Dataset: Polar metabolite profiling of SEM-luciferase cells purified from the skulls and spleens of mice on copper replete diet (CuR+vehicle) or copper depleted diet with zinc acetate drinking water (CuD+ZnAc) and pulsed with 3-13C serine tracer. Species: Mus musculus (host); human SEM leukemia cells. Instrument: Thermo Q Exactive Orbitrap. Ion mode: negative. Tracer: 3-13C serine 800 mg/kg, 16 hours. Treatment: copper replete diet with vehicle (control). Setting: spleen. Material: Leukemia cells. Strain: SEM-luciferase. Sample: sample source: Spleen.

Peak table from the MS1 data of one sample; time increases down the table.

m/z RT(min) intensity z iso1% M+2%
287.059 6.16 1.3e6 - - -
296.477 6.16 1.3e6 - - -
401.059 6.16 9.3e5 - - -
274.482 6.16 8.0e5 - - -
88.988 6.16 7.6e5 - - -
423.060 6.16 7.5e5 - - -
392.049 6.16 5.3e5 - - -
477.071 6.16 5.0e5 - - -
185.987 6.16 4.7e5 - - -
200.057 6.16 4.1e5 - - -
245.982 6.16 3.9e5 - - -
183.988 6.16 3.7e5 - - -
465.071 6.16 3.6e5 - - -
387.019 6.16 3.0e5 - - -
155.035 6.16 3.0e5 - - -
291.975 6.16 2.1e5 - - -
195.030 6.16 2.0e5 - - -
261.075 6.18 7.4e5 - - -
193.036 6.18 7.2e5 - - -
215.838 6.18 7.0e5 - - -
260.981 6.18 6.4e5 - - -
405.030 6.18 5.7e5 - - -
162.041 6.18 5.4e5 - - -
343.066 6.18 5.2e5 - - -
525.046 6.18 4.8e5 - - -
433.064 6.18 4.6e5 - - -
573.093 6.18 4.2e5 - - -
319.988 6.18 3.4e5 - - -
213.041 6.18 3.3e5 - - -
535.112 6.18 3.3e5 - - -
98.025 6.18 3.1e5 - - -
252.487 6.18 2.1e5 - - -
261.048 6.20 8.4e5 - - -
152.036 6.20 5.2e5 - - -
125.900 6.20 4.4e5 - - -
257.968 6.20 3.2e5 - - -
168.078 6.20 3.0e5 - - -
278.061 6.20 2.8e5 - - -
213.992 6.20 2.5e5 - - -
187.062 6.20 1.9e5 - - -
460.079 6.22 1.7e6 - - -
159.030 6.22 1.5e6 - - -
457.061 6.22 1.1e6 - - -
475.072 6.22 8.7e5 1 41 -
125.025 6.22 7.1e5 - - -
232.974 6.22 6.8e5 - - -
233.982 6.22 5.7e5 - - -
244.055 6.22 5.2e5 - - -
397.043 6.22 5.0e5 - - -
115.077 6.22 3.9e5 - - -
100.041 6.22 3.9e5 - - -
127.040 6.22 3.9e5 - - -
255.013 6.22 3.1e5 - - -
453.090 6.24 2.0e6 - - -
260.055 6.24 1.6e6 - - -
469.085 6.24 1.5e6 1 17 -
216.016 6.24 1.3e6 - - -
304.038 6.24 1.2e6 - - -
85.005 6.24 8.4e5 - - -
206.992 6.24 6.2e5 - - -
193.024 6.24 5.5e5 - - -
283.045 6.24 5.2e5 - - -
199.025 6.24 4.4e5 - - -
129.031 6.24 4.3e5 - - -
279.037 6.24 4.2e5 - - -
230.991 6.24 3.6e5 - - -
136.994 6.24 3.3e5 - - -
495.081 6.24 2.7e5 - - -
322.049 6.24 2.5e5 - - -
247.023 6.24 2.4e5 - - -
141.020 6.26 3.0e6 - - -
113.025 6.26 1.7e6 - - -
186.087 6.26 8.8e5 - - -
225.041 6.26 6.9e5 - - -
182.995 6.26 6.6e5 - - -
189.091 6.26 6.4e5 - - -
530.122 6.26 6.3e5 - - -
149.046 6.26 5.8e5 - - -
143.035 6.26 5.5e5 - - -
269.213 6.26 4.9e5 - - -
241.036 6.26 4.8e5 - - -
128.011 6.26 4.7e5 - - -
131.024 6.26 3.3e5 - - -
257.996 6.26 3.2e5 - - -
478.089 6.26 3.2e5 - - -
233.048 6.26 2.8e5 - - -
386.817 6.26 2.7e5 - - -
293.140 6.26 2.7e5 - - -
391.070 6.26 2.6e5 - - -
458.041 6.26 2.3e5 - - -
202.049 6.26 2.3e5 - - -
531.118 6.28 2.6e6 1 23 -
283.265 6.28 2.5e6 1 28 -
169.015 6.28 1.8e6 - - -
153.020 6.28 1.7e6 - - -
127.004 6.28 1.7e6 - - -
218.036 6.28 1.6e6 - - -
122.991 6.28 1.5e6 - - -
374.079 6.28 1.4e6 - - -
293.052 6.28 1.3e6 - - -
545.114 6.28 1.2e6 1 28 37
288.918 6.28 1.1e6 - - -
212.076 6.28 1.0e6 - - -
487.096 6.28 1.0e6 - - -
273.977 6.28 9.6e5 - - -
297.047 6.28 8.6e5 - - -
164.989 6.28 8.4e5 - - -
221.082 6.28 7.7e5 - - -
323.044 6.28 7.7e5 - - -
351.980 6.28 7.1e5 - - -
205.987 6.28 6.1e5 - - -
379.980 6.28 5.9e5 - - -
231.990 6.28 5.2e5 - - -
313.165 6.28 4.2e5 - - -
156.031 6.28 3.4e5 - - -
276.073 6.28 3.3e5 - - -
359.063 6.28 3.2e5 - - -
179.035 6.28 3.1e5 - - -
341.197 6.28 3.0e5 - - -
164.029 6.28 2.8e5 - - -
480.090 6.28 2.8e5 - - -
129.056 6.28 2.5e5 - - -
129.025 6.28 2.3e5 - - -
164.036 6.28 2.1e5 - - -
229.987 6.30 2.5e6 - - -
277.057 6.30 2.5e6 - - -
123.902 6.30 1.2e6 - - -
256.237 6.30 8.3e5 - - -
277.038 6.30 6.3e5 - - -
460.901 6.30 5.7e5 - - -
193.012 6.30 5.0e5 - - -
454.094 6.30 4.8e5 - - -
319.021 6.30 3.3e5 - - -
364.053 6.30 3.1e5 - - -
109.030 6.30 3.1e5 - - -
413.072 6.30 3.0e5 - - -
217.987 6.30 3.0e5 - - -
387.019 6.30 3.0e5 - - -
367.008 6.30 2.9e5 - - -
139.994 6.30 2.3e5 - - -
253.033 6.31 6.8e5 - - -
261.043 6.31 4.4e5 - - -
249.043 6.31 4.2e5 - - -
381.990 6.31 3.8e5 - - -
112.017 6.31 3.6e5 - - -
437.076 6.31 3.4e5 - - -
183.000 6.31 2.6e5 - - -
393.069 6.31 2.4e5 - - -
221.155 6.31 2.1e5 - - -
130.015 6.33 1.8e6 - - -
205.160 6.33 1.3e6 - - -
479.087 6.33 1.1e6 - - -
183.030 6.33 1.0e6 - - -
139.990 6.33 6.4e5 - - -
593.119 6.33 5.9e5 - - -
298.157 6.33 4.3e5 - - -
295.068 6.33 3.7e5 - - -
118.999 6.33 3.6e5 - - -
151.062 6.33 3.4e5 - - -
378.135 6.33 3.2e5 - - -
227.006 6.33 3.2e5 - - -
471.101 6.33 3.2e5 - - -
181.015 6.33 2.8e5 - - -
166.997 6.33 2.2e5 - - -
458.064 6.33 2.2e5 - - -
395.008 6.33 1.9e5 - - -
458.904 6.35 1.2e6 - - -
196.979 6.35 8.2e5 - - -
114.937 6.35 6.9e5 - - -
215.020 6.35 5.1e5 - - -
125.900 6.35 5.0e5 - - -
137.025 6.35 5.0e5 - - -
143.108 6.35 4.4e5 - - -
223.046 6.35 4.4e5 - - -
198.986 6.35 4.1e5 - - -
140.982 6.35 3.5e5 - - -
493.082 6.35 3.4e5 - - -
345.084 6.35 3.3e5 - - -
241.218 6.35 3.0e5 - - -
142.023 6.35 2.5e5 - - -
309.986 6.35 2.4e5 - - -
129.092 6.35 2.2e5 - - -
135.945 6.37 1.6e6 - - -
194.992 6.37 7.7e5 - - -
217.036 6.37 6.8e5 - - -
575.109 6.37 5.5e5 - - -
107.992 6.37 4.8e5 - - -
260.988 6.37 4.5e5 - - -
415.010 6.37 4.2e5 - - -
207.013 6.37 4.2e5 - - -
370.060 6.37 3.9e5 - - -
202.044 6.37 2.9e5 - - -
116.935 6.37 2.8e5 - - -
81.046 6.37 2.3e5 - - -
846.592 6.37 2.1e5 - - -
197.046 6.37 1.6e5 - - -
297.154 6.39 2.2e6 - - -
523.076 6.39 4.9e5 - - -
122.025 6.39 3.7e5 - - -
143.072 6.39 3.1e5 - - -
126.986 6.39 2.9e5 - - -
432.084 6.39 2.9e5 - - -
495.081 6.39 2.2e5 - - -
287.965 6.39 2.1e5 - - -
251.018 6.39 1.9e5 - - -
365.055 6.39 1.9e5 - - -
235.046 6.41 5.9e5 - - -
130.999 6.41 3.5e5 - - -
84.009 6.41 3.5e5 - - -
343.030 6.41 2.1e5 - - -
127.004 6.43 2.6e6 - - -
168.984 6.43 8.4e5 - - -
303.975 6.43 8.1e5 - - -
199.991 6.43 5.9e5 - - -
183.013 6.43 5.2e5 - - -
325.068 6.43 4.0e5 - - -
200.021 6.43 2.7e5 - - -
382.064 6.43 2.6e5 - - -
327.191 6.43 2.4e5 - - -
409.027 6.43 2.3e5 - - -
112.004 6.43 2.1e5 - - -
167.018 6.43 1.8e5 - - -
141.020 6.45 2.1e6 - - -
157.124 6.45 1.1e6 - - -
197.978 6.45 5.4e5 - - -
505.065 6.45 3.4e5 - - -
219.969 6.45 3.2e5 - - -
223.025 6.45 2.5e5 - - -
459.060 6.45 2.2e5 - - -
153.991 6.45 2.0e5 - - -
110.991 6.47 2.3e6 - - -
242.177 6.47 1.1e6 - - -
170.994 6.47 1.1e6 - - -
257.031 6.47 9.2e5 - - -
244.008 6.47 4.0e5 - - -
157.087 6.47 2.4e5 - - -
213.992 6.47 2.0e5 - - -
243.062 6.47 1.8e5 - - -
313.005 6.47 1.4e5 - - -
340.205 6.49 1.0e6 - - -
305.052 6.49 1.0e6 - - -
229.036 6.49 5.1e5 - - -
159.067 6.49 2.8e5 - - -
122.968 6.49 2.7e5 - - -
153.992 6.49 2.7e5 - - -
123.015 6.49 2.4e5 - - -
285.208 6.49 2.1e5 - - -
167.989 6.49 2.0e5 - - -
76.970 6.51 8.8e5 - - -
80.012 6.51 4.6e5 - - -
251.078 6.51 4.5e5 - - -
207.030 6.51 4.0e5 - - -
91.022 6.51 2.5e5 - - -
449.076 6.51 2.1e5 - - -
251.998 6.51 1.6e5 - - -
131.035 6.53 9.1e5 - - -
200.986 6.53 3.3e5 - - -
132.031 6.53 1.9e5 - - -
125.900 6.55 4.8e5 - - -
325.999 6.55 4.3e5 - - -
145.051 6.55 3.4e5 - - -
125.995 6.55 2.5e5 - - -
366.971 6.55 2.4e5 - - -
127.898 6.55 2.4e5 - - -
373.079 6.55 2.0e5 - - -
317.016 6.55 1.6e5 - - -
243.180 6.57 2.6e5 - - -
584.978 6.57 1.4e5 - - -
331.049 6.58 6.7e5 - - -
233.067 6.58 2.8e5 - - -
198.005 6.58 2.5e5 - - -
425.059 6.58 2.5e5 - - -
377.074 6.58 2.2e5 - - -
130.015 6.60 2.7e6 - - -
297.884 6.60 1.6e6 - - -
152.981 6.60 8.7e5 - - -
361.079 6.60 7.6e5 - - -
135.986 6.60 3.5e5 - - -
271.229 6.60 2.4e5 - - -
296.889 6.60 2.3e5 - - -
201.077 6.60 2.1e5 - - -
82.030 6.60 2.0e5 - - -
100.986 6.62 1.2e6 - - -
249.062 6.62 8.1e5 - - -
226.013 6.62 5.1e5 - - -
191.040 6.62 4.1e5 - - -
451.091 6.62 2.6e5 - - -
419.084 6.62 2.4e5 - - -
171.988 6.62 2.3e5 - - -
215.057 6.62 2.1e5 - - -
134.866 6.62 1.8e5 - - -
191.011 6.62 1.8e5 - - -
156.013 6.62 1.8e5 - - -
302.053 6.62 1.5e5 - - -
151.041 6.62 1.5e5 - - -
165.020 6.64 5.4e5 - - -
287.052 6.64 5.0e5 - - -
391.090 6.64 4.2e5 - - -
294.180 6.64 3.8e5 - - -
248.080 6.64 3.0e5 - - -
383.115 6.64 2.6e5 - - -
200.018 6.64 2.2e5 - - -
427.941 6.64 2.1e5 - - -
423.041 6.64 1.7e5 - - -
155.001 6.66 1.1e6 - - -
213.002 6.66 4.3e5 - - -
398.968 6.66 2.9e5 - - -
578.932 6.66 2.8e5 - - -
157.015 6.66 2.6e5 - - -
154.948 6.66 2.5e5 - - -
405.069 6.66 2.0e5 - - -
405.049 6.66 2.0e5 - - -
172.958 6.68 7.2e5 - - -
331.068 6.68 6.3e5 - - -
166.015 6.68 3.6e5 - - -
269.132 6.68 3.5e5 - - -
379.090 6.68 3.2e5 - - -
187.062 6.68 2.0e5 - - -
80.965 6.70 1.8e6 - - -
107.036 6.70 8.0e5 - - -
106.041 6.70 4.7e5 - - -
109.041 6.70 4.6e5 - - -
132.057 6.70 3.8e5 - - -
151.994 6.70 3.7e5 - - -
136.994 6.70 3.4e5 - - -
167.021 6.72 1.7e6 - - -
408.061 6.72 4.4e5 - - -
237.125 6.72 3.2e5 - - -
389.074 6.72 3.0e5 - - -
269.249 6.72 1.9e5 - - -
133.015 6.74 1.2e6 - - -
173.082 6.74 7.0e5 - - -
432.084 6.74 2.7e5 - - -
407.084 6.74 1.4e5 - - -
336.328 6.76 1.4e6 - - -
362.043 6.76 1.4e6 - - -
141.020 6.76 7.9e5 - - -
395.065 6.76 6.2e5 - - -
227.202 6.76 5.2e5 - - -
199.171 6.76 4.5e5 - - -
363.095 6.76 4.4e5 - - -
281.249 6.76 4.3e5 - - -
495.081 6.76 4.1e5 - - -
299.881 6.76 3.7e5 - - -
124.994 6.76 3.5e5 - - -
263.041 6.76 3.2e5 - - -
449.075 6.76 3.1e5 - - -
808.123 6.76 2.5e5 - - -
283.192 6.76 2.2e5 - - -
365.054 6.78 1.5e6 - - -
433.081 6.78 8.9e5 - - -
351.075 6.78 4.6e5 - - -
111.020 6.78 4.2e5 - - -
254.699 6.78 3.5e5 - - -
267.073 6.78 2.9e5 - - -
151.997 6.78 2.8e5 - - -
108.004 6.78 2.8e5 - - -
382.053 6.78 2.4e5 - - -
409.100 6.78 2.2e5 - - -
307.067 6.78 1.8e5 - - -
295.886 6.80 2.1e6 - - -
277.038 6.80 8.4e5 - - -
272.023 6.80 6.9e5 1 22 -
323.080 6.80 3.3e5 - - -
425.095 6.80 2.3e5 - - -
349.015 6.82 1.2e6 - - -
366.074 6.82 1.2e6 - - -
380.053 6.82 5.4e5 - - -
405.086 6.82 4.6e5 - - -
364.058 6.82 4.0e5 - - -
164.981 6.82 2.7e5 - - -
106.023 6.82 1.9e5 - - -
369.086 6.84 5.8e5 - - -
373.063 6.84 4.5e5 - - -
337.332 6.84 3.6e5 - - -
383.065 6.84 3.3e5 - - -
318.988 6.84 3.2e5 - - -
311.978 6.84 2.6e5 - - -
149.046 6.84 2.4e5 - - -
366.058 6.84 2.1e5 - - -
447.077 6.84 2.1e5 - - -
381.067 6.84 1.8e5 - - -
135.024 6.85 1.4e6 - - -
258.024 6.85 9.3e5 - - -
305.025 6.85 6.1e5 - - -
163.031 6.85 5.6e5 - - -
108.000 6.85 4.2e5 - - -
293.069 6.85 3.5e5 - - -
171.103 6.85 3.5e5 - - -
334.058 6.85 2.8e5 - - -
259.054 6.85 1.9e5 - - -
288.998 6.87 1.8e6 - - -
163.018 6.87 9.2e5 - - -
163.032 6.87 7.6e5 - - -
403.557 6.87 7.5e5 - - -
185.007 6.87 6.9e5 - - -
377.035 6.87 6.2e5 - - -
249.043 6.87 5.0e5 - - -
241.218 6.87 3.2e5 - - -
91.030 6.87 2.5e5 - - -
